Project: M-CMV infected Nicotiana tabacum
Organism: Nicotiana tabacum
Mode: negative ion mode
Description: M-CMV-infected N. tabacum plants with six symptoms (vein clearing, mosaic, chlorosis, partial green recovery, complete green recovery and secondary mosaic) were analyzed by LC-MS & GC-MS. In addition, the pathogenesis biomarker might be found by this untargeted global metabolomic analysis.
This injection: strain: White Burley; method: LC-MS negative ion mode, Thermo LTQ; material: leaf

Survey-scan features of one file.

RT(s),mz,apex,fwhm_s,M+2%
242,539.4,5.7e2,7,-
242,648.4,5.4e2,7,-
242,624.5,5.2e2,6,-
242,673.4,4.9e2,3,-
243,578.0,1.2e3,3,-
243,623.4,7.5e2,2,-
243,395.2,3.0e3,2,-
243,323.1,1.3e3,7,-
243,457.0,6.4e2,9,-
243,885.2,6.0e2,10,-
243,770.7,5.1e2,5,-
244,265.1,2.9e3,2,-
244,285.3,1.9e3,2,-
244,264.4,1.8e3,7,-
244,517.3,1.7e3,2,23
244,470.4,1.4e3,4,-
244,266.2,1.1e3,3,-
244,348.9,9.5e2,3,-
244,837.3,9.1e2,2,-
244,515.3,6.3e2,9,-
244,453.2,1.5e3,2,-
244,326.2,1.2e3,3,-
244,931.5,6.8e2,2,-
244,340.2,6.6e2,4,-
244,516.2,5.9e2,2,-
244,358.2,5.8e2,7,-
244,675.4,5.1e2,6,-
245,272.9,2.8e3,4,19
245,90.3,2.4e3,20,-
245,236.4,1.0e3,4,-
245,769.7,5.9e2,3,-
245,280.4,8.2e2,8,-
245,357.0,8.1e2,7,-
245,463.3,6.1e2,4,-
245,317.7,6.0e2,8,-
245,626.5,5.6e2,6,-
245,305.1,5.0e2,6,-
246,272.4,1.0e3,4,-
246,334.9,7.3e2,19,-
246,388.5,4.9e2,3,-
246,895.8,1.1e3,4,-
246,267.0,8.3e2,12,-
246,319.6,6.5e2,5,-
246,849.4,5.4e2,9,-
246,536.5,5.1e2,3,-
247,86.2,1.2e3,17,-
247,832.7,1.1e3,2,-
247,286.8,6.5e2,3,-
247,348.4,5.5e2,2,-
247,597.0,5.2e2,7,-
247,472.4,2.7e3,3,-
247,375.3,2.3e3,3,-
247,965.6,9.0e2,3,-
247,294.4,8.8e2,4,-
247,433.1,8.0e2,2,-
247,501.2,6.2e2,12,-
247,374.5,6.1e2,4,-
247,851.5,6.1e2,4,-
247,657.3,5.1e2,3,-
247,578.2,4.8e2,3,-
248,100.1,2.5e3,185,-
248,452.3,1.6e3,2,-
248,586.9,1.3e3,3,-
248,845.8,1.1e3,4,-
248,635.4,7.2e2,2,-
248,493.3,6.9e2,7,-
248,412.5,6.6e2,3,-
248,468.1,4.9e2,2,-
248,263.2,2.2e3,2,-
248,311.2,1.5e3,2,-
248,958.5,9.2e2,3,-
248,705.3,8.7e2,2,-
248,999.7,7.8e2,2,-
248,661.5,6.6e2,4,-
248,312.4,6.5e2,6,-
248,478.7,6.0e2,3,-
248,309.2,6.0e2,19,-
248,662.5,4.9e2,8,-
249,178.3,2.0e3,4,-
249,271.1,1.3e3,3,-
249,345.3,7.8e2,5,-
249,733.2,7.2e2,6,-
249,252.2,7.1e2,2,-
249,248.2,6.8e2,3,-
249,621.4,6.8e2,5,-
249,491.1,5.9e2,4,-
249,712.5,5.6e2,3,-
249,796.2,5.4e2,4,-
249,836.8,5.1e2,4,-
249,631.1,4.8e2,4,-
249,317.2,2.8e3,2,-
249,250.3,2.0e3,4,-
249,316.4,1.5e3,2,-
249,218.1,9.9e2,4,-
249,614.5,5.9e2,4,-
249,588.9,5.5e2,5,-
249,863.9,5.1e2,3,-
249,759.4,5.1e2,3,-
249,850.2,4.8e2,3,-
249,623.5,4.8e2,3,-
